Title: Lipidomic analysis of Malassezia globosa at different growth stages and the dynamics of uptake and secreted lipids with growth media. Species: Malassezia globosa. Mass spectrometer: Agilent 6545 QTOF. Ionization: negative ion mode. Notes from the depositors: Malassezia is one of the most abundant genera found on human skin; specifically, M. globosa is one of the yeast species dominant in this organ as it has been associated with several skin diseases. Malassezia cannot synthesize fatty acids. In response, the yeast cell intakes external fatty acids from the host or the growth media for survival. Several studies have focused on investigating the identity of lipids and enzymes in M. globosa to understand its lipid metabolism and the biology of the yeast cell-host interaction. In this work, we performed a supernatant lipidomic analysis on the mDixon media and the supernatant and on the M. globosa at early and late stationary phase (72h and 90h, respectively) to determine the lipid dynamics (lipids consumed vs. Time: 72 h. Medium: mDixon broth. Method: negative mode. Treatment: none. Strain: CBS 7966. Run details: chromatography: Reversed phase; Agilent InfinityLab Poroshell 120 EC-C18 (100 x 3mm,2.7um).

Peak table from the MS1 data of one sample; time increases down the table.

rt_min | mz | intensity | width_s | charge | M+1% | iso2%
24.52 | 462.313 | 1.1e3 | 3 | - | - | -
24.53 | 309.174 | 1.4e3 | 4 | - | - | -
24.53 | 241.056 | 1.5e3 | 2 | - | - | -
24.53 | 1754.407 | 1.1e3 | 19 | - | - | -
24.53 | 502.324 | 8.6e2 | 12 | - | - | -
24.54 | 1829.427 | 1.0e3 | 10 | - | - | -
24.54 | 1601.374 | 8.3e2 | 20 | - | - | -
24.54 | 236.105 | 9.3e2 | 6 | - | - | -
24.54 | 312.173 | 8.9e2 | 4 | - | - | -
24.55 | 147.009 | 1.6e3 | 8 | - | - | -
24.55 | 479.288 | 8.3e2 | 4 | - | - | -
24.55 | 443.302 | 9.8e2 | 11 | - | - | -
24.55 | 162.007 | 8.5e2 | 2 | - | - | -
24.55 | 313.097 | 8.2e2 | 4 | - | - | -
24.56 | 190.004 | 1.8e3 | 6 | - | - | -
24.56 | 288.112 | 1.1e3 | 4 | - | - | -
24.56 | 685.546 | 9.7e2 | 17 | - | - | -
24.57 | 156.014 | 1.6e3 | 4 | - | - | -
24.57 | 132.995 | 1.2e3 | 2 | - | - | -
24.57 | 375.111 | 9.0e2 | 4 | - | - | -
24.57 | 163.062 | 8.5e2 | 6 | - | - | -
24.57 | 275.057 | 1.8e3 | 4 | - | - | -
24.57 | 172.064 | 1.5e3 | 3 | - | - | -
24.57 | 200.059 | 1.5e3 | 5 | - | - | -
24.57 | 216.054 | 1.4e3 | 3 | - | - | -
24.57 | 117.000 | 1.3e3 | 3 | - | - | -
24.57 | 247.062 | 1.2e3 | 8 | - | - | -
24.57 | 608.464 | 8.5e2 | 7 | - | - | -
24.57 | 206.000 | 8.4e2 | 4 | - | - | -
24.58 | 303.055 | 1.9e3 | 4 | - | - | -
24.58 | 305.104 | 1.8e3 | 4 | - | - | -
24.58 | 404.103 | 1.7e3 | 2 | - | - | -
24.58 | 157.012 | 1.5e3 | 6 | - | - | -
24.58 | 202.003 | 1.2e3 | 4 | - | - | -
24.58 | 143.056 | 1.1e3 | 3 | - | - | -
24.58 | 403.106 | 9.6e2 | 3 | - | - | -
24.58 | 374.112 | 9.6e2 | 4 | - | - | -
24.58 | 146.991 | 9.3e2 | 17 | - | - | -
24.58 | 160.008 | 8.7e2 | 4 | - | - | -
24.58 | 204.017 | 1.9e3 | 4 | - | - | -
24.58 | 289.109 | 1.7e3 | 3 | - | - | -
24.58 | 230.051 | 9.5e2 | 3 | - | - | -
24.58 | 731.624 | 8.6e2 | 3 | - | - | -
24.58 | 215.057 | 8.3e2 | 3 | - | - | -
24.59 | 114.005 | 1.6e3 | 19 | - | - | -
24.59 | 405.100 | 1.3e3 | 3 | - | - | -
24.59 | 175.057 | 1.2e3 | 3 | - | - | -
24.59 | 161.005 | 1.1e3 | 9 | - | - | -
24.59 | 173.061 | 1.8e3 | 5 | - | - | -
24.59 | 186.113 | 8.9e2 | 5 | - | - | -
24.60 | 128.001 | 1.6e3 | 3 | - | - | -
24.60 | 593.131 | 8.7e2 | 13 | - | - | -
24.61 | 445.086 | 1.2e3 | 2 | - | - | -
24.62 | 241.058 | 1.8e3 | 18 | - | - | -
24.62 | 455.287 | 1.0e3 | 3 | - | - | -
24.62 | 373.066 | 1.6e3 | 6 | - | - | -
24.62 | 953.664 | 1.3e3 | 14 | 1 | 80 | -
24.62 | 1604.373 | 1.2e3 | 33 | - | - | -
24.62 | 102.005 | 1.1e3 | 5 | - | - | -
24.62 | 493.340 | 9.7e2 | 6 | - | - | -
24.62 | 495.301 | 9.2e2 | 12 | - | - | -
24.62 | 1679.398 | 9.2e2 | 5 | 1 | 87 | -
24.63 | 265.149 | 1.3e3 | 14 | - | - | -
24.63 | 543.444 | 9.2e2 | 7 | - | - | -
24.63 | 163.003 | 1.0e3 | 5 | - | - | -
24.63 | 357.014 | 9.9e2 | 15 | - | - | -
24.63 | 530.322 | 8.7e2 | 5 | - | - | -
24.63 | 207.010 | 8.3e2 | 3 | - | - | -
24.64 | 414.311 | 1.5e3 | 4 | - | - | -
24.64 | 514.324 | 1.5e3 | 3 | - | - | -
24.64 | 443.321 | 9.7e2 | 11 | - | - | -
24.64 | 119.052 | 8.3e2 | 15 | - | - | -
24.64 | 454.292 | 1.8e3 | 12 | 1 | 36 | -
24.64 | 444.322 | 1.5e3 | 4 | - | - | -
24.64 | 414.328 | 1.0e3 | 3 | - | - | -
24.64 | 449.295 | 8.8e2 | 4 | - | - | -
24.65 | 444.353 | 8.9e2 | 5 | - | - | -
24.66 | 166.042 | 1.9e3 | 3 | - | - | -
24.66 | 1121.973 | 9.0e2 | 5 | 1 | 54 | -
24.66 | 255.233 | 8.6e2 | 3 | - | - | -
24.67 | 551.256 | 1.3e3 | 11 | - | - | -
24.67 | 431.032 | 1.1e3 | 3 | - | - | -
24.67 | 383.318 | 8.8e2 | 5 | - | - | -
24.67 | 202.019 | 8.7e2 | 8 | - | - | -
24.67 | 157.014 | 1.4e3 | 1 | - | - | -
24.67 | 177.002 | 1.1e3 | 7 | - | - | -
24.68 | 1027.868 | 1.2e3 | 44 | - | - | -
24.68 | 220.052 | 1.5e3 | 9 | - | - | -
24.69 | 132.014 | 1.7e3 | 2 | - | - | -
24.69 | 173.061 | 1.7e3 | 5 | - | - | -
24.69 | 132.995 | 1.1e3 | 3 | - | - | -
24.69 | 261.004 | 1.1e3 | 3 | - | - | -
24.69 | 164.004 | 9.5e2 | 16 | - | - | -
24.69 | 177.000 | 1.3e3 | 4 | - | - | -
24.69 | 375.108 | 1.1e3 | 5 | - | - | -
24.69 | 340.204 | 1.0e3 | 9 | - | - | -
24.70 | 306.051 | 1.1e3 | 3 | - | - | -
24.70 | 1177.787 | 9.7e2 | 8 | - | - | -
24.71 | 163.062 | 8.8e2 | 9 | - | - | -
24.71 | 288.112 | 8.5e2 | 4 | - | - | -
24.71 | 147.064 | 8.5e2 | 7 | - | - | -
24.71 | 374.112 | 8.5e2 | 4 | - | - | -
24.72 | 460.331 | 9.7e2 | 5 | - | - | -
24.72 | 915.601 | 9.1e2 | 17 | 1 | 77 | -
24.72 | 381.233 | 1.3e3 | 25 | - | - | -
24.72 | 104.001 | 1.3e3 | 4 | - | - | -
24.72 | 477.237 | 1.0e3 | 10 | - | - | -
24.72 | 443.296 | 8.4e2 | 2 | - | - | -
24.73 | 174.007 | 1.4e3 | 5 | - | - | -
24.73 | 709.649 | 1.3e3 | 5 | - | - | -
24.74 | 315.077 | 1.7e3 | 16 | - | - | -
24.74 | 190.019 | 1.3e3 | 9 | - | - | -
24.74 | 500.364 | 1.2e3 | 3 | - | - | -
24.74 | 239.093 | 1.1e3 | 8 | - | - | -
24.74 | 284.269 | 9.7e2 | 10 | - | - | -
24.74 | 414.308 | 1.1e3 | 4 | - | - | -
24.74 | 162.007 | 1.0e3 | 4 | - | - | -
24.74 | 431.301 | 8.5e2 | 3 | - | - | -
24.75 | 669.580 | 8.6e2 | 7 | - | - | -
24.75 | 1647.984 | 1.2e3 | 5 | - | - | -
24.76 | 167.038 | 1.2e3 | 14 | - | - | -
24.76 | 726.647 | 9.8e2 | 21 | - | - | -
24.77 | 200.059 | 1.6e3 | 4 | - | - | -
24.77 | 147.009 | 1.9e3 | 9 | - | - | -
24.78 | 305.104 | 1.8e3 | 3 | - | - | -
24.78 | 317.107 | 1.5e3 | 3 | - | - | -
24.78 | 290.995 | 1.0e3 | 3 | - | - | -
24.78 | 175.004 | 1.4e3 | 3 | - | - | -
24.79 | 117.000 | 1.3e3 | 5 | - | - | -
24.79 | 203.014 | 1.0e3 | 2 | - | - | -
24.79 | 308.042 | 9.8e2 | 5 | - | - | -
24.79 | 405.100 | 8.4e2 | 4 | - | - | -
24.80 | 157.013 | 1.5e3 | 8 | - | - | -
24.82 | 458.316 | 1.5e3 | 3 | - | - | -
24.82 | 206.014 | 1.0e3 | 7 | - | - | -
24.83 | 297.154 | 8.9e2 | 9 | - | - | -
24.85 | 246.065 | 8.3e2 | 5 | - | - | -
24.85 | 272.984 | 1.4e3 | 2 | - | - | -
24.85 | 260.007 | 9.5e2 | 5 | - | - | -
24.86 | 129.001 | 1.8e3 | 3 | - | - | -
24.88 | 373.067 | 1.3e3 | 2 | - | - | -
24.88 | 299.045 | 1.1e3 | 5 | - | - | -
24.89 | 119.052 | 1.2e3 | 8 | - | - | -
24.89 | 143.901 | 1.3e3 | 4 | - | - | -
24.89 | 735.584 | 1.0e3 | 3 | - | - | -
24.89 | 387.289 | 9.0e2 | 5 | - | - | -
24.90 | 458.317 | 9.2e2 | 3 | - | - | -
24.90 | 263.058 | 1.4e3 | 3 | - | - | -
24.90 | 416.326 | 8.7e2 | 2 | - | - | -
24.91 | 202.002 | 1.4e3 | 7 | - | - | -
24.92 | 132.014 | 1.5e3 | 11 | - | - | -
24.92 | 129.021 | 1.4e3 | 5 | - | - | -
24.92 | 191.015 | 1.7e3 | 13 | - | - | -
24.92 | 157.012 | 1.4e3 | 4 | - | - | -
24.92 | 160.009 | 1.0e3 | 7 | - | - | -
24.93 | 288.112 | 1.0e3 | 7 | - | - | -
24.93 | 112.007 | 1.5e3 | 4 | - | - | -
24.93 | 102.005 | 1.4e3 | 5 | - | - | -
24.94 | 131.052 | 1.2e3 | 5 | - | - | -
24.94 | 250.058 | 8.8e2 | 3 | - | - | -
24.94 | 725.643 | 1.6e3 | 33 | - | - | -
24.94 | 176.005 | 8.5e2 | 23 | - | - | -
24.97 | 202.020 | 1.0e3 | 3 | - | - | -
24.98 | 161.006 | 1.1e3 | 10 | - | - | -
24.98 | 123.012 | 9.8e2 | 7 | - | - | -
24.98 | 289.109 | 1.1e3 | 2 | - | - | -
25.00 | 304.107 | 1.3e3 | 16 | - | - | -
25.00 | 271.986 | 8.8e2 | 8 | - | - | -
25.01 | 203.016 | 9.2e2 | 11 | - | - | -
25.03 | 317.106 | 1.1e3 | 2 | - | - | -
25.04 | 119.051 | 1.0e3 | 4 | - | - | -
25.04 | 170.833 | 9.9e2 | 3 | - | - | -
25.05 | 291.107 | 1.0e3 | 3 | - | - | -
25.05 | 219.065 | 8.4e2 | 3 | - | - | -
25.05 | 102.060 | 8.9e2 | 4 | - | - | -
25.07 | 206.056 | 1.6e3 | 2 | - | - | -
25.07 | 167.836 | 8.6e2 | 9 | - | - | -
25.08 | 384.932 | 1.0e3 | 2 | - | - | -
25.12 | 186.007 | 1.4e3 | 5 | - | - | -
25.12 | 459.315 | 8.5e2 | 4 | - | - | -
25.13 | 177.001 | 1.4e3 | 11 | - | - | -
25.14 | 154.974 | 8.6e2 | 10 | - | - | -
25.14 | 129.021 | 1.3e3 | 4 | - | - | -
25.14 | 202.002 | 1.1e3 | 7 | - | - | -
25.15 | 132.994 | 1.0e3 | 2 | - | - | -
25.16 | 339.329 | 1.2e3 | 2 | - | - | -
25.16 | 147.065 | 9.7e2 | 4 | - | - | -
25.16 | 805.986 | 9.1e2 | 4 | - | - | -
25.16 | 158.976 | 8.4e2 | 4 | - | - | -
25.16 | 129.003 | 1.3e3 | 4 | - | - | -
25.19 | 263.059 | 9.0e2 | 11 | - | - | -
25.19 | 160.009 | 8.3e2 | 8 | - | - | -
25.19 | 173.061 | 1.4e3 | 4 | - | - | -
25.21 | 416.323 | 8.3e2 | 5 | - | - | -
25.23 | 232.012 | 8.2e2 | 5 | - | - | -
25.24 | 180.973 | 8.5e2 | 12 | - | - | -
25.25 | 157.013 | 1.1e3 | 4 | - | - | -
25.25 | 161.062 | 1.4e3 | 4 | - | - | -
25.25 | 161.005 | 8.7e2 | 2 | - | - | -
25.26 | 479.287 | 9.9e2 | 4 | - | - | -
25.27 | 955.970 | 1.7e3 | 7 | - | - | -
25.27 | 119.051 | 9.7e2 | 6 | - | - | -
25.27 | 242.177 | 8.8e2 | 4 | - | - | -
25.28 | 1176.784 | 8.4e2 | 6 | - | - | -
25.28 | 260.007 | 8.4e2 | 2 | - | - | -
25.30 | 203.018 | 8.7e2 | 6 | - | - | -
25.31 | 233.009 | 1.2e3 | 3 | - | - | -
25.32 | 102.061 | 1.0e3 | 5 | - | - | -
25.33 | 202.998 | 1.2e3 | 7 | - | - | -
25.34 | 275.057 | 1.2e3 | 9 | - | - | -
25.35 | 415.310 | 1.1e3 | 4 | - | - | -
25.35 | 281.251 | 8.7e2 | 3 | - | - | -
25.37 | 206.013 | 8.8e2 | 5 | - | - | -
25.38 | 175.056 | 8.3e2 | 2 | - | - | -
25.39 | 274.060 | 1.1e3 | 3 | - | - | -
25.39 | 173.061 | 1.3e3 | 6 | - | - | -
25.40 | 472.316 | 1.1e3 | 6 | - | - | -
25.41 | 113.003 | 1.7e3 | 20 | - | - | -
25.42 | 217.996 | 1.0e3 | 5 | - | - | -
25.42 | 161.006 | 1.0e3 | 6 | - | - | -
25.42 | 358.983 | 9.1e2 | 22 | - | - | -
25.43 | 157.014 | 1.1e3 | 3 | - | - | -
25.44 | 308.042 | 8.4e2 | 4 | - | - | -
25.44 | 203.000 | 1.2e3 | 2 | - | - | -
25.44 | 102.005 | 1.0e3 | 3 | - | - | -
25.45 | 190.019 | 9.1e2 | 2 | - | - | -
25.46 | 132.000 | 9.4e2 | 2 | - | - | -
25.46 | 129.003 | 1.2e3 | 5 | - | - | -
25.46 | 172.831 | 9.1e2 | 10 | - | - | -
25.47 | 175.003 | 1.1e3 | 3 | - | - | -
25.48 | 114.005 | 1.3e3 | 2 | - | - | -
25.49 | 191.015 | 9.5e2 | 4 | - | - | -
25.49 | 167.037 | 8.9e2 | 4 | - | - | -
25.49 | 131.052 | 1.2e3 | 3 | - | - | -
25.50 | 190.004 | 1.3e3 | 3 | - | - | -
25.51 | 217.053 | 1.4e3 | 4 | - | - | -
25.51 | 169.834 | 1.2e3 | 2 | - | - | -
25.52 | 104.021 | 1.8e3 | 5 | - | - | -
25.52 | 289.109 | 8.6e2 | 17 | - | - | -
25.54 | 415.320 | 1.2e3 | 5 | - | - | -
25.54 | 454.292 | 1.2e3 | 3 | - | - | -
25.56 | 305.103 | 9.3e2 | 5 | - | - | -
25.56 | 415.315 | 1.2e3 | 5 | - | - | -
25.57 | 217.056 | 1.4e3 | 2 | - | - | -
25.58 | 447.316 | 9.3e2 | 6 | - | - | -
25.62 | 133.010 | 1.6e3 | 9 | - | - | -
25.63 | 129.003 | 1.0e3 | 3 | - | - | -
25.64 | 415.310 | 1.0e3 | 8 | - | - | -
25.64 | 242.176 | 8.8e2 | 7 | - | - | -
25.65 | 452.923 | 8.8e2 | 12 | - | - | -
25.65 | 112.007 | 1.0e3 | 4 | - | - | -
25.65 | 167.836 | 1.0e3 | 12 | - | - | -
25.68 | 982.990 | 1.4e3 | 9 | - | - | -
25.68 | 292.055 | 9.4e2 | 8 | - | - | -
25.69 | 136.862 | 1.1e3 | 3 | - | - | -
25.70 | 1647.985 | 8.8e2 | 20 | - | - | -
25.71 | 205.068 | 8.9e2 | 4 | - | - | -
25.72 | 172.064 | 9.6e2 | 17 | - | - | -
25.73 | 315.077 | 9.5e2 | 13 | - | - | -
25.74 | 316.948 | 1.9e3 | 5 | - | - | -
25.74 | 146.012 | 1.1e3 | 4 | - | - | -
25.76 | 415.320 | 1.4e3 | 2 | - | - | -
25.76 | 203.018 | 9.0e2 | 3 | - | - | -
25.76 | 217.996 | 1.0e3 | 2 | - | - | -
25.77 | 187.004 | 1.6e3 | 2 | - | - | -
25.79 | 131.052 | 1.1e3 | 4 | - | - | -
25.79 | 143.901 | 1.0e3 | 2 | - | - | -
25.80 | 157.015 | 1.1e3 | 8 | - | - | -
25.80 | 170.833 | 8.3e2 | 10 | - | - | -
25.81 | 154.973 | 1.1e3 | 3 | - | - | -
25.81 | 1036.993 | 9.0e2 | 3 | - | - | -
25.81 | 203.001 | 1.0e3 | 4 | - | - | -
25.82 | 219.065 | 8.4e2 | 4 | - | - | -
25.83 | 415.317 | 1.3e3 | 3 | - | - | -
25.83 | 165.001 | 1.0e3 | 8 | - | - | -
25.84 | 102.957 | 1.6e3 | 7 | - | - | -
25.84 | 358.982 | 1.1e3 | 2 | - | - | -
25.86 | 177.001 | 1.3e3 | 5 | - | - | -
25.86 | 314.080 | 1.5e3 | 6 | - | - | -
25.89 | 119.052 | 9.6e2 | 11 | - | - | -
25.90 | 149.009 | 1.6e3 | 7 | - | - | -
25.92 | 415.313 | 1.4e3 | 10 | - | - | -
25.92 | 255.233 | 1.3e3 | 2 | - | - | -
25.92 | 304.052 | 1.1e3 | 12 | - | - | -
25.93 | 217.052 | 1.1e3 | 5 | - | - | -
25.94 | 218.994 | 9.0e2 | 3 | - | - | -
25.95 | 158.976 | 1.2e3 | 4 | - | - | -
25.95 | 175.003 | 9.9e2 | 5 | - | - | -
25.96 | 117.000 | 1.4e3 | 3 | - | - | -
25.96 | 102.061 | 9.1e2 | 3 | - | - | -
25.96 | 220.053 | 8.5e2 | 3 | - | - | -
25.96 | 292.055 | 8.7e2 | 10 | - | - | -
25.97 | 113.989 | 9.0e2 | 2 | - | - | -
25.98 | 217.052 | 9.3e2 | 6 | - | - | -
25.98 | 217.996 | 8.4e2 | 3 | - | - | -
25.99 | 415.315 | 1.3e3 | 4 | - | - | -
25.99 | 271.988 | 8.5e2 | 4 | - | - | -
26.01 | 357.987 | 1.2e3 | 3 | - | - | -
26.01 | 131.052 | 8.6e2 | 3 | - | - | -
26.03 | 144.052 | 1.7e3 | 8 | - | - | -
26.04 | 240.061 | 1.7e3 | 4 | - | - | -
26.05 | 264.055 | 1.3e3 | 5 | - | - | -
26.05 | 415.308 | 1.5e3 | 4 | - | - | -
26.05 | 289.999 | 9.8e2 | 4 | - | - | -
26.06 | 179.054 | 1.0e3 | 2 | - | - | -
26.06 | 305.046 | 8.7e2 | 2 | - | - | -
26.08 | 251.055 | 8.3e2 | 8 | - | - | -
26.09 | 415.315 | 1.2e3 | 3 | - | - | -
26.09 | 146.012 | 1.1e3 | 2 | - | - | -
26.09 | 957.968 | 8.7e2 | 5 | - | - | -
26.10 | 176.005 | 1.1e3 | 2 | - | - | -
26.10 | 272.984 | 1.2e3 | 7 | - | - | -
26.11 | 180.973 | 1.3e3 | 10 | - | - | -
26.11 | 416.324 | 8.3e2 | 10 | - | - | -
26.12 | 169.834 | 1.5e3 | 3 | - | - | -
26.13 | 161.063 | 1.2e3 | 3 | - | - | -
26.13 | 172.065 | 8.5e2 | 9 | - | - | -
26.13 | 217.056 | 8.5e2 | 9 | - | - | -
26.14 | 309.174 | 8.8e2 | 3 | - | - | -
26.15 | 102.061 | 1.1e3 | 3 | - | - | -
26.15 | 444.321 | 8.7e2 | 2 | - | - | -
26.16 | 154.974 | 9.6e2 | 3 | - | - | -
26.18 | 157.016 | 1.5e3 | 2 | - | - | -
26.18 | 415.314 | 1.6e3 | 6 | - | - | -
26.20 | 201.056 | 1.1e3 | 2 | - | - | -
26.21 | 762.607 | 9.0e2 | 6 | - | - | -
26.21 | 161.063 | 8.7e2 | 5 | - | - | -
26.22 | 289.056 | 8.6e2 | 2 | - | - | -
26.22 | 133.010 | 1.5e3 | 2 | - | - | -
26.23 | 305.048 | 1.1e3 | 4 | - | - | -
26.23 | 117.000 | 1.1e3 | 2 | - | - | -
26.23 | 174.007 | 8.8e2 | 4 | - | - | -
26.23 | 136.862 | 1.2e3 | 4 | - | - | -
26.23 | 200.060 | 9.4e2 | 8 | - | - | -
26.25 | 129.976 | 8.7e2 | 5 | - | - | -
26.26 | 489.322 | 8.4e2 | 5 | - | - | -
26.31 | 265.052 | 1.2e3 | 8 | - | - | -
26.31 | 167.836 | 1.1e3 | 3 | - | - | -
26.31 | 217.055 | 8.6e2 | 4 | - | - | -
26.32 | 206.056 | 1.7e3 | 2 | - | - | -
26.32 | 170.833 | 1.1e3 | 1 | - | - | -
26.33 | 171.831 | 1.2e3 | 2 | - | - | -
26.35 | 241.057 | 1.5e3 | 7 | - | - | -
26.38 | 232.012 | 8.3e2 | 9 | - | - | -
26.40 | 416.325 | 8.4e2 | 4 | - | - | -
26.41 | 113.002 | 1.6e3 | 23 | - | - | -
26.41 | 358.983 | 1.1e3 | 6 | - | - | -
26.42 | 139.007 | 1.9e3 | 2 | - | - | -
26.44 | 104.021 | 1.8e3 | 2 | - | - | -
26.44 | 128.998 | 1.6e3 | 14 | - | - | -
26.44 | 489.324 | 9.3e2 | 3 | - | - | -
26.45 | 493.340 | 1.1e3 | 4 | - | - | -
26.46 | 747.619 | 9.1e2 | 7 | - | - | -
26.48 | 309.175 | 9.8e2 | 4 | - | - | -
26.48 | 315.077 | 8.7e2 | 19 | - | - | -
26.48 | 177.000 | 8.2e2 | 3 | - | - | -
26.48 | 191.000 | 1.3e3 | 2 | - | - | -
26.48 | 289.060 | 1.1e3 | 2 | - | - | -
26.49 | 224.029 | 1.4e3 | 4 | - | - | -
26.49 | 242.177 | 1.2e3 | 10 | - | - | -
26.50 | 460.315 | 8.3e2 | 10 | - | - | -
26.51 | 186.007 | 1.2e3 | 1 | - | - | -
26.52 | 104.954 | 8.5e2 | 1 | - | - | -
26.54 | 113.004 | 1.5e3 | 4 | - | - | -
26.54 | 166.042 | 1.3e3 | 7 | - | - | -
26.55 | 102.957 | 1.7e3 | 3 | - | - | -
26.57 | 452.923 | 1.2e3 | 20 | - | - | -
26.57 | 527.449 | 9.7e2 | 2 | - | - | -
26.58 | 180.973 | 1.3e3 | 10 | - | - | -
26.60 | 104.001 | 1.7e3 | 3 | - | - | -
26.60 | 117.000 | 1.0e3 | 2 | - | - | -
26.60 | 154.974 | 8.5e2 | 3 | - | - | -
26.61 | 224.030 | 9.9e2 | 4 | - | - | -
26.62 | 276.058 | 1.0e3 | 7 | - | - | -
26.62 | 233.009 | 1.3e3 | 3 | - | - | -
26.63 | 415.313 | 1.7e3 | 20 | - | - | -
26.64 | 384.935 | 1.6e3 | 4 | - | - | -
26.64 | 489.319 | 8.4e2 | 7 | - | - | -
26.65 | 1176.782 | 8.9e2 | 24 | - | - | -
26.66 | 177.001 | 1.1e3 | 2 | - | - | -
26.66 | 709.650 | 8.4e2 | 3 | - | - | -
26.66 | 202.999 | 1.1e3 | 3 | - | - | -
26.66 | 161.064 | 8.8e2 | 2 | - | - | -
26.67 | 657.393 | 9.3e2 | 11 | - | - | -
26.68 | 169.834 | 1.2e3 | 5 | - | - | -
26.69 | 167.836 | 8.8e2 | 5 | - | - | -
26.69 | 1027.868 | 8.3e2 | 9 | - | - | -
26.69 | 520.910 | 1.2e3 | 20 | - | - | -
26.70 | 510.319 | 1.0e3 | 13 | - | - | -
26.70 | 224.029 | 8.7e2 | 9 | - | - | -
26.71 | 357.986 | 9.2e2 | 3 | - | - | -
26.71 | 763.603 | 8.6e2 | 7 | - | - | -
26.71 | 488.368 | 8.4e2 | 5 | - | - | -
26.71 | 136.862 | 1.1e3 | 6 | - | - | -
26.72 | 168.836 | 1.0e3 | 7 | - | - | -
26.72 | 202.999 | 9.4e2 | 3 | - | - | -
26.73 | 566.383 | 1.8e3 | 16 | - | - | -
26.74 | 294.183 | 8.3e2 | 2 | - | - | -
26.75 | 116.921 | 1.0e3 | 1 | - | - | -
26.76 | 102.005 | 9.7e2 | 4 | - | - | -
